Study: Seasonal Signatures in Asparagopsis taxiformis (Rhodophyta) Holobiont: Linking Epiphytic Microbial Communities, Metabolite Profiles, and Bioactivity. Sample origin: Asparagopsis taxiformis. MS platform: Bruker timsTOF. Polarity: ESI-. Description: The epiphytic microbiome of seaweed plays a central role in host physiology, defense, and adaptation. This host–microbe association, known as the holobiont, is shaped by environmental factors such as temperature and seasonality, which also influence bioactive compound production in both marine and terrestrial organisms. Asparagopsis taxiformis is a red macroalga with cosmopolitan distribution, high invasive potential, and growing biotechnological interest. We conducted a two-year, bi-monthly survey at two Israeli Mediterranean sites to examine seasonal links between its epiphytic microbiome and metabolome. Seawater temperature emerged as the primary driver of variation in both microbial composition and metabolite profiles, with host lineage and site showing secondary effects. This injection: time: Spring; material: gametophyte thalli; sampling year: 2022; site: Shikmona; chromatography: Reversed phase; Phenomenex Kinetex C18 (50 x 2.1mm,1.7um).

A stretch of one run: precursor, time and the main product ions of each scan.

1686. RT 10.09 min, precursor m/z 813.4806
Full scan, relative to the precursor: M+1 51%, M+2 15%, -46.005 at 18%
strong (>30%): 247.1707 301.2182
medium (5-30%): 248.1741 253.0934 302.2207 537.3087 813.4833
weak (<5%): 483.2604 538.3121 767.4711

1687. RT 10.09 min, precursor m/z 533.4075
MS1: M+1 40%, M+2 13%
strong (>30%): 473.3857 474.3893
medium (5-30%): 475.3880
weak (<5%): 126.9055 138.9413 219.0877 457.3460 473.3494

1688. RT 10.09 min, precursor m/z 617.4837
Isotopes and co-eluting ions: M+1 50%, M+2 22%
strong (>30%): 283.2635 363.1863 531.3738 532.3757 601.4521 602.4532 617.4835
medium (5-30%): 284.2699 364.1881 603.4583

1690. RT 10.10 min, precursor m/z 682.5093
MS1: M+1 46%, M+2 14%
strong (>30%): 126.9055 682.5073
medium (5-30%): 283.2640 313.2953 379.1409 400.2553 622.5023

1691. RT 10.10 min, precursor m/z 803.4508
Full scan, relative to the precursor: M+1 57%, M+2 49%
strong (>30%): 126.9041 247.1702 275.2025 803.4530
medium (5-30%): 235.0845 276.2077 490.3130

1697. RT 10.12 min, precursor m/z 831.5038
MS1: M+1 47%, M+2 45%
strong (>30%): 247.1687 248.1762 301.2163 302.2198 303.1982 785.6643 786.6684 795.5245 831.5062
medium (5-30%): 531.3661

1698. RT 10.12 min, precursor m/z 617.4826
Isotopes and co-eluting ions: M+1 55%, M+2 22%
strong (>30%): 283.2669 284.2678 363.1856 531.3716 532.3764 601.4519 602.4481
medium (5-30%): 285.2647 364.1865 617.4855

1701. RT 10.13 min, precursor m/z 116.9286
strong (>30%): 100.9270 116.9270

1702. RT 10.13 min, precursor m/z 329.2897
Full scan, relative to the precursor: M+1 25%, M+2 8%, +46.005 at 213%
strong (>30%): 283.2647 329.2885
medium (5-30%): 284.2682 311.2798 313.2583
weak (<5%): 314.2632

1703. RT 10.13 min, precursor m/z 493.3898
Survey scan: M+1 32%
strong (>30%): 363.1858 433.2684
medium (5-30%): 126.9060

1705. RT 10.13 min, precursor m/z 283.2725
strong (>30%): 221.0706 265.2570

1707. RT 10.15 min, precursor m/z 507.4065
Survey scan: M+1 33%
strong (>30%): 433.2619

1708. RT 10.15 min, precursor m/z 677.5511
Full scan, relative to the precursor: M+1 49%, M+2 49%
strong (>30%): 126.9055

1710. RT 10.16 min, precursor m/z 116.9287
strong (>30%): 100.9266 116.9288

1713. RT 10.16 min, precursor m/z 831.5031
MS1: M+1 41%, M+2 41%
strong (>30%): 126.9052 247.1707 248.1731 301.2175 302.2170 785.6677 786.6687 787.6810 795.5329 831.5084

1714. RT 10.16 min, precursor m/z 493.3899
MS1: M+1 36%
strong (>30%): 363.1853 433.2626
medium (5-30%): 395.3833 435.3015

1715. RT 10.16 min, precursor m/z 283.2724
strong (>30%): 221.0699 267.2561

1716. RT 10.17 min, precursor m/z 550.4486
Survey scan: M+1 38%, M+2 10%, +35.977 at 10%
strong (>30%): 310.2395 311.2436
medium (5-30%): 240.2048 532.3653 533.3530 534.3506

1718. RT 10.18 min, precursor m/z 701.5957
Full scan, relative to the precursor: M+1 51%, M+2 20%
strong (>30%): 641.5737 642.5765
medium (5-30%): 312.2901 643.5770
weak (<5%): 227.1983 313.2962 369.3395 395.3932 642.6263 644.5763

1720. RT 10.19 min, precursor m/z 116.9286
strong (>30%): 100.9260 116.9294

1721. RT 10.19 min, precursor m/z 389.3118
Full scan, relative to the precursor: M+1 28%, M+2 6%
strong (>30%): 214.8381 329.2900

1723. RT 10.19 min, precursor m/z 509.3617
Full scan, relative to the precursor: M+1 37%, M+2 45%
strong (>30%): 126.9075 373.3041 433.2611 434.2693

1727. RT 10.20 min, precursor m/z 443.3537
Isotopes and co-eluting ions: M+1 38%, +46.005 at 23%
strong (>30%): 112.9858 283.2659 443.3518
medium (5-30%): 365.1622 397.3322

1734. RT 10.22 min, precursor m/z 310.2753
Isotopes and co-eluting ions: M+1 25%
strong (>30%): 310.2764
medium (5-30%): 268.2560

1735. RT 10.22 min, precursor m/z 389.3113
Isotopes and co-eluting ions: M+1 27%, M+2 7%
strong (>30%): 329.2905

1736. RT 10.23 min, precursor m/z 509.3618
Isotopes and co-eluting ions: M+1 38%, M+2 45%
strong (>30%): 363.1846 364.1895 433.2694

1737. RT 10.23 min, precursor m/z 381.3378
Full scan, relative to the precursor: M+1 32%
strong (>30%): 381.3384
medium (5-30%): 283.2575 283.2684 284.2705 337.3474

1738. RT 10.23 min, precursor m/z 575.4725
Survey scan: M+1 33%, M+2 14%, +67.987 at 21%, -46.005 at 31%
strong (>30%): 575.4713
medium (5-30%): 126.9059 165.0542 241.2191 296.2216 528.4206 528.4323

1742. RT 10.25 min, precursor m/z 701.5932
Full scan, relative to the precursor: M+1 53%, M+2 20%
strong (>30%): 641.5744 642.5765
medium (5-30%): 312.2913 643.5768
weak (<5%): 313.2939 496.2886 516.2904 637.9341 643.5438

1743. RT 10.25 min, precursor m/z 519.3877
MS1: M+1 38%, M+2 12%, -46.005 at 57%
strong (>30%): 473.3851 474.3884
medium (5-30%): 124.9245 475.3792
weak (<5%): 463.4135

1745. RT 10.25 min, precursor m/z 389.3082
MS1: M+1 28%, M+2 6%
strong (>30%): 329.2869 389.3067

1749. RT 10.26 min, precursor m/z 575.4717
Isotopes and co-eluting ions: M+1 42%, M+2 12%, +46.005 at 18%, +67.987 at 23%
strong (>30%): 528.4200 575.4706
medium (5-30%): 126.9035

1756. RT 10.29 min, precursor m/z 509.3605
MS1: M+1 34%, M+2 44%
strong (>30%): 100.9348 219.8143 363.1886 461.3541

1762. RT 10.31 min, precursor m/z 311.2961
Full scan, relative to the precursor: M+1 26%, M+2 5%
strong (>30%): 311.2963
weak (<5%): 267.3992

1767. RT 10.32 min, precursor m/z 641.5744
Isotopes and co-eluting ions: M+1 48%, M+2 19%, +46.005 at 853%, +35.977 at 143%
strong (>30%): 311.2957 312.2981 641.5772
medium (5-30%): 161.1000 283.2582 283.2686 309.2789 397.8520 639.4906

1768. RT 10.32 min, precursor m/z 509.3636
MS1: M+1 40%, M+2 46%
strong (>30%): 364.1835

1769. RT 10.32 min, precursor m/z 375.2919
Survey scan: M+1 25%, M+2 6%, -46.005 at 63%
strong (>30%): 224.0632

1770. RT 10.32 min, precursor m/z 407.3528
strong (>30%): 407.3539
medium (5-30%): 389.2513

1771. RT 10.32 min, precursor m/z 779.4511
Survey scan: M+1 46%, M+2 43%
strong (>30%): 126.9055 221.0890 245.1787 247.1702 249.1844 255.2275 305.1987 701.5400 718.5170 779.4499

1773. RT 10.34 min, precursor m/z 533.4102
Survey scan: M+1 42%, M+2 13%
strong (>30%): 473.3856 474.3875
medium (5-30%): 475.3880
weak (<5%): 126.9051 219.0885 387.2733 457.3574

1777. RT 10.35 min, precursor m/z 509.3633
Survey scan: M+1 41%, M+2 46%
strong (>30%): 125.0242 126.9057 152.9682 363.1875 491.3587

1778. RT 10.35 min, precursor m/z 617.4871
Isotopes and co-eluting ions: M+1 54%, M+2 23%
strong (>30%): 283.2651 363.1858 531.3721 601.4495 602.4518 617.4854
medium (5-30%): 285.2720 364.1828 532.3763 603.4518

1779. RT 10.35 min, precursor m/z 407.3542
strong (>30%): 389.2558 407.3542

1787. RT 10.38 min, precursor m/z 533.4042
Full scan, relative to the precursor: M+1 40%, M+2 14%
strong (>30%): 473.3849 474.3875
medium (5-30%): 475.3874
weak (<5%): 126.9054 219.0899 387.2740 457.3487 473.3393 474.4465

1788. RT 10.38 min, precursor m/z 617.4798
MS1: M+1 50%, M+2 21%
strong (>30%): 363.1839 531.3741 532.3773 601.4495 617.4839
medium (5-30%): 283.2664 284.2687 364.1863 602.4516 603.4470

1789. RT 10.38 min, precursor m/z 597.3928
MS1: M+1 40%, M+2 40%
strong (>30%): 533.3522 534.3558
medium (5-30%): 116.9283 126.9049 227.1263 267.2343 269.2466 531.3724 532.3751 535.3477

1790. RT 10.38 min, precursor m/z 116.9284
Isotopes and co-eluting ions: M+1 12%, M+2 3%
strong (>30%): 100.9258 116.9285

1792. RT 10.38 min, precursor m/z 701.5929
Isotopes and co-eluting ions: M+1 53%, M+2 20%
strong (>30%): 641.5734 642.5762
medium (5-30%): 643.5733
weak (<5%): 312.2889 313.2931 642.6290

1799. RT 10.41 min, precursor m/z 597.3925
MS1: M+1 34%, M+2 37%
strong (>30%): 533.3539 534.3501 535.3587
medium (5-30%): 116.9305 126.9042 269.2501 531.3739 532.3739

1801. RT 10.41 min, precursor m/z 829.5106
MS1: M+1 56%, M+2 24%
strong (>30%): 249.1862 301.2178
medium (5-30%): 247.1708 250.1899 253.0937 275.2022 276.2039 302.2209 537.3057 785.6664

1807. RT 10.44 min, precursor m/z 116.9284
strong (>30%): 100.9265 116.9288

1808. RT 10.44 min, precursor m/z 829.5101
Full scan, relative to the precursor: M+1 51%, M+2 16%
strong (>30%): 249.1863 301.2177
medium (5-30%): 247.1715 250.1889 253.0928 275.2013 302.2205 485.2734 537.3072 538.3089

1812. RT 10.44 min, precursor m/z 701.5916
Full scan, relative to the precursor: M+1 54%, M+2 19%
strong (>30%): 641.5727 642.5759
medium (5-30%): 643.5734
weak (<5%): 312.2922 313.2932

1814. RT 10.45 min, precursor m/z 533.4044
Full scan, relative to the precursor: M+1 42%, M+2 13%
strong (>30%): 473.3855 474.3869
medium (5-30%): 475.3843
weak (<5%): 126.9051 219.0855 387.2742 457.3492 458.3543

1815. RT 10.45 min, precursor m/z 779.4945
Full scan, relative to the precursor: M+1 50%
strong (>30%): 249.1862 251.2019
medium (5-30%): 126.9050 250.1906 252.2053 485.2751 487.2906 488.3010 719.4786 720.4818

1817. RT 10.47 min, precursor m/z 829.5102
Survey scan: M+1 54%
strong (>30%): 249.1862 301.2176
medium (5-30%): 250.1896 253.0931 302.2215 485.2754 537.3066
weak (<5%): 275.2032 538.3095 769.4875

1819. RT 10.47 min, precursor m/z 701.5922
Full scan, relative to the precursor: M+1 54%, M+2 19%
strong (>30%): 641.5724 642.5766
medium (5-30%): 643.5757
weak (<5%): 312.2928

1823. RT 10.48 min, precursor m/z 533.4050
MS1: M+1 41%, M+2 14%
strong (>30%): 473.3854 474.3886
medium (5-30%): 475.3843
weak (<5%): 126.9039 329.2905 384.0213 457.3531 474.4213 475.3590

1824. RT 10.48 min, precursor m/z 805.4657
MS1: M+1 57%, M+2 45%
strong (>30%): 116.9294 126.9050 247.1682 277.2172 315.1969 805.4731
medium (5-30%): 239.0919 255.2377 743.4719

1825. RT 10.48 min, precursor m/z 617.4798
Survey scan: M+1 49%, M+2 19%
strong (>30%): 363.1847 364.1852 531.3723 532.3744 601.4496 602.4535 617.4818
medium (5-30%): 126.9052 283.2620 284.2704

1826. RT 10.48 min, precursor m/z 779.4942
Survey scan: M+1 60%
strong (>30%): 249.1861 251.2019
medium (5-30%): 126.9036 235.0825 247.1701 250.1906 252.2021 473.3808 487.2885 701.5416

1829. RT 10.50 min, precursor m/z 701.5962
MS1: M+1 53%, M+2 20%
strong (>30%): 641.5729 642.5764
medium (5-30%): 643.5773
weak (<5%): 312.2902 644.5714

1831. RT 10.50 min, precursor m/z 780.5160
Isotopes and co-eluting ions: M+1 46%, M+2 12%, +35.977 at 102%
strong (>30%): 249.1863 251.2015 780.5197
medium (5-30%): 126.9058 247.1723 250.1859 252.2048 303.2353 487.2925 719.4758

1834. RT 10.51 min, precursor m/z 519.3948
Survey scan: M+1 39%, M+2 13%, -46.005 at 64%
strong (>30%): 473.3849
medium (5-30%): 474.3856 475.3793
weak (<5%): 137.0470 193.1241 281.2487 457.3569 461.3563 474.3598

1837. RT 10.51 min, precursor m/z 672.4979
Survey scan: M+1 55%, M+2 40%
strong (>30%): 116.9290 126.9059 282.2816 593.3058 611.3278 636.5155 670.5037 672.4917

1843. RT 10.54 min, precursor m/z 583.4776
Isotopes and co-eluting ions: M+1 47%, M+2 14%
strong (>30%): 583.4785
medium (5-30%): 126.9079 253.2145 255.2331

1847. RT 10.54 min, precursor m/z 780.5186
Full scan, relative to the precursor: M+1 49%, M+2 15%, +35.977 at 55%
strong (>30%): 247.1706 251.1995 253.2191 780.5204
medium (5-30%): 235.0798 248.1763 249.1874 254.2198 489.3047 720.4806

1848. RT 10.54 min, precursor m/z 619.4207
strong (>30%): 363.1855 364.1896 531.3750 532.3765 533.3747 601.4539 602.4561
medium (5-30%): 603.4436 604.4560 617.4810

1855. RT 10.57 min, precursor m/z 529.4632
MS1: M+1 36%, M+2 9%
strong (>30%): 529.4621
medium (5-30%): 467.2260

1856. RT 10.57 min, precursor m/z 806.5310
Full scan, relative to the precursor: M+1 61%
strong (>30%): 249.1873 277.2177
medium (5-30%): 126.9053 250.1917 255.2345 278.2213 485.2756 513.3098 745.4814 806.5363

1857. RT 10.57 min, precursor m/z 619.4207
strong (>30%): 363.1833 364.1897 365.1831 531.3723 532.3750 533.3738 601.4521 602.4538 603.4545 617.4782

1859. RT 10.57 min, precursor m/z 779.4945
strong (>30%): 247.1696 253.2177
medium (5-30%): 126.9042 248.1740 249.1872 251.2028 253.0930 254.2207 301.2184 489.3092

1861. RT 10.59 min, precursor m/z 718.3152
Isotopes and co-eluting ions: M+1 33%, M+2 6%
strong (>30%): 312.2925
medium (5-30%): 126.9026 180.9857 253.2178 313.2953

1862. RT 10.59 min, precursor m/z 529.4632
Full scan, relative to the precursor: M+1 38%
strong (>30%): 529.4634
medium (5-30%): 528.4564

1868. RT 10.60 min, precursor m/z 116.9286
strong (>30%): 100.9260 116.9284

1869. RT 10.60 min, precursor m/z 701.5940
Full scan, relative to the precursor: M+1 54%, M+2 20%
strong (>30%): 641.5724 642.5750
medium (5-30%): 643.5739
weak (<5%): 312.2898

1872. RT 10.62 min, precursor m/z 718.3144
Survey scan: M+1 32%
strong (>30%): 312.2900
medium (5-30%): 313.2951
weak (<5%): 185.8833 551.2676 671.5373

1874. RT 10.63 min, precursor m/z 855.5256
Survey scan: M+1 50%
strong (>30%): 275.2011 301.2171
medium (5-30%): 126.9047 276.2050 302.2210 511.2909 537.3077
weak (<5%): 253.0946 538.3080 795.4920

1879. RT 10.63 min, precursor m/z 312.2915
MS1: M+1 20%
strong (>30%): 311.2950

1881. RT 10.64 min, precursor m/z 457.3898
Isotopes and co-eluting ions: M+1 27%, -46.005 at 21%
strong (>30%): 137.0598

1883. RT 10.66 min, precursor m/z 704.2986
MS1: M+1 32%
strong (>30%): 642.5745 643.5739
medium (5-30%): 641.5728 644.5750
weak (<5%): 126.9048 312.2904 642.8513 643.6307 644.6061 645.5756

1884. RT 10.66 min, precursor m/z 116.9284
strong (>30%): 100.9260 116.9284

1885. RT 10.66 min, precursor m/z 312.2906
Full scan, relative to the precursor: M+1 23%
strong (>30%): 221.0637 312.2932

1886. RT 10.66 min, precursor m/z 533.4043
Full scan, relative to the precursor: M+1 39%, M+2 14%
strong (>30%): 473.3852 474.3875
medium (5-30%): 475.3843
weak (<5%): 219.0892 457.3569 474.3378 531.4668

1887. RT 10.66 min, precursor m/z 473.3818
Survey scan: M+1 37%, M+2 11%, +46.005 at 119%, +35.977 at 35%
strong (>30%): 473.3858
medium (5-30%): 219.0898 387.2715 457.3525

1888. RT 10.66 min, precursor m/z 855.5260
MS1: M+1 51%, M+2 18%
strong (>30%): 275.2024 301.2174
medium (5-30%): 126.9044 253.0948 276.2063 302.2204 537.3047
weak (<5%): 511.2894 538.3098 795.4994

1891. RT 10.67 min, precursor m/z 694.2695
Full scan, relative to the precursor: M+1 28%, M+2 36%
strong (>30%): 126.9068 283.2612 636.5206 677.4535 692.5640

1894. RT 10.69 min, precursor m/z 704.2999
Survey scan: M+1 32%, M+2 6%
strong (>30%): 642.5759 643.5747
medium (5-30%): 312.2923 641.5743 644.5779
weak (<5%): 126.9054 227.2029 628.2258 642.5220 645.5735

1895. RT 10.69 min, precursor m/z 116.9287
strong (>30%): 100.9261 116.9283

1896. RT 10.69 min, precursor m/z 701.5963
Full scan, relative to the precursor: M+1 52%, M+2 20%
strong (>30%): 641.5736 642.5752
medium (5-30%): 643.5770
weak (<5%): 312.2919

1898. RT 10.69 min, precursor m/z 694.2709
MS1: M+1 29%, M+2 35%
strong (>30%): 116.9280 126.9045 364.1900 533.3448 634.4890 636.5254 694.2784

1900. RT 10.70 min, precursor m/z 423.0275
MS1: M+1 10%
strong (>30%): 109.0286 255.2342 363.2388 365.1600

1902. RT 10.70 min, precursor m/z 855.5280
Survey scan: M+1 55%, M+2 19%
strong (>30%): 275.2013 301.2177
medium (5-30%): 126.9053 235.0845 276.2054 302.2216 315.1963 512.2966 537.3056 538.3118

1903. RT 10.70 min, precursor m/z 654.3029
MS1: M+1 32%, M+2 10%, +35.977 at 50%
strong (>30%): 112.9854 162.9828
medium (5-30%): 116.9291 303.2204 312.2878 323.2982 540.4656

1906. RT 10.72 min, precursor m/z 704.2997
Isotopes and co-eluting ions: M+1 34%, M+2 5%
strong (>30%): 642.5759 643.5754
medium (5-30%): 641.5693 644.5771
weak (<5%): 312.2907 313.2970 645.5851

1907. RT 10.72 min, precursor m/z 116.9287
strong (>30%): 100.9262 116.9287

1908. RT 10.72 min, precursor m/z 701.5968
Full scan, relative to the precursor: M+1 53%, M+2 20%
strong (>30%): 641.5724 642.5752
medium (5-30%): 643.5750
weak (<5%): 312.2911

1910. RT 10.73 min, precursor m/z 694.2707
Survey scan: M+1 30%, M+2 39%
strong (>30%): 126.9062 636.5233

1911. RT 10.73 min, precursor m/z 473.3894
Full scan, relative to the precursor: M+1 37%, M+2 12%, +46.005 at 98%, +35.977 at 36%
strong (>30%): 473.3846
medium (5-30%): 219.0896 387.2767 388.2687 457.3552 458.3524

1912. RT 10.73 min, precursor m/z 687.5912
strong (>30%): 641.5726 642.5772
medium (5-30%): 643.5757
weak (<5%): 116.9292 255.2349 301.2208

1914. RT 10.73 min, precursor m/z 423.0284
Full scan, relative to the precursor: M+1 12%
strong (>30%): 422.3759

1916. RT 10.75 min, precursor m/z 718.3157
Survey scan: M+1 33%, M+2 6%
strong (>30%): 312.2913
medium (5-30%): 313.2946
weak (<5%): 423.0261 514.2755 578.2708 598.2819

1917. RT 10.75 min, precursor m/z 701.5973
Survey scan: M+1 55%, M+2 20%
strong (>30%): 641.5735 642.5757
medium (5-30%): 643.5756
weak (<5%): 312.2927

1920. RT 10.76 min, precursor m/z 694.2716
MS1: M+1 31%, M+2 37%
strong (>30%): 116.9289 126.9073 174.8397 239.0187 636.5204
medium (5-30%): 677.4589

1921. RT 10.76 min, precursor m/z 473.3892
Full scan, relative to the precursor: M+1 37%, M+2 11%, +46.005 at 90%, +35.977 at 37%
strong (>30%): 473.3838
medium (5-30%): 219.0890 387.2769 457.3537
weak (<5%): 143.1111 458.3544 459.3518

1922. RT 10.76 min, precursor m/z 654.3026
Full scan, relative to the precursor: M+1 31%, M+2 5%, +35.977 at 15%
strong (>30%): 118.9922 162.9826
medium (5-30%): 112.9845 163.9856 312.2928 313.2928 534.2982
weak (<5%): 159.0415 195.0250 341.0043

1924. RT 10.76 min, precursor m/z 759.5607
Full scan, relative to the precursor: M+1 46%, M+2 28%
strong (>30%): 116.9287
medium (5-30%): 117.9290 759.5588
weak (<5%): 112.9860 114.9327 126.9034 283.2645 285.2713 329.2905 701.5310

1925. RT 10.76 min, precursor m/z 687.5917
strong (>30%): 641.5716 642.5772
medium (5-30%): 643.5720
weak (<5%): 126.9057 329.2844 335.9817 455.7125 534.3472 641.5269 644.0400

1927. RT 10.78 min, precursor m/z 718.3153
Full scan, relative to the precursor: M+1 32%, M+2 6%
strong (>30%): 312.2910
medium (5-30%): 313.2941
weak (<5%): 136.8938 312.3155 314.2987 322.9924 535.2748 578.2693 598.2713 701.5431

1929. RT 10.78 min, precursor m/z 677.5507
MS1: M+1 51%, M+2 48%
strong (>30%): 126.9040 202.9970 269.2165 462.3205 601.4490 617.4819 617.4993

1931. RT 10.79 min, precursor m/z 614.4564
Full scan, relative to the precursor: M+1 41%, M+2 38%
strong (>30%): 283.2664 531.3719 534.3564 535.3464 536.3538 578.4810 579.4826 601.4533 614.4608
medium (5-30%): 117.9288

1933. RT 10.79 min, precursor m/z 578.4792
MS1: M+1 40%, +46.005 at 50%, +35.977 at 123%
strong (>30%): 314.2716 578.4814
medium (5-30%): 112.0825 223.0288 324.2553 533.3476 541.4229

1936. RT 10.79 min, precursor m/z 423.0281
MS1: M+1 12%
strong (>30%): 365.1661

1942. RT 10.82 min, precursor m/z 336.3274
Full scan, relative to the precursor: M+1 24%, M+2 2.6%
strong (>30%): 336.3270
medium (5-30%): 335.2965

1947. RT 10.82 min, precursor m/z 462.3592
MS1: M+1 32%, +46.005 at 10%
strong (>30%): 112.0405 166.0498 184.0600 462.3605
medium (5-30%): 127.8425

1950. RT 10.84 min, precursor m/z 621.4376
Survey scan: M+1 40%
strong (>30%): 113.0250 161.0467 365.1801 366.1807 493.3243 533.3698 534.3730 575.4308 604.4503 621.4319

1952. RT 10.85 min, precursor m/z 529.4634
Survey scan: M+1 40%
strong (>30%): 529.4627
weak (<5%): 528.4500

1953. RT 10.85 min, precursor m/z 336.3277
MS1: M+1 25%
strong (>30%): 336.3252
medium (5-30%): 334.3056
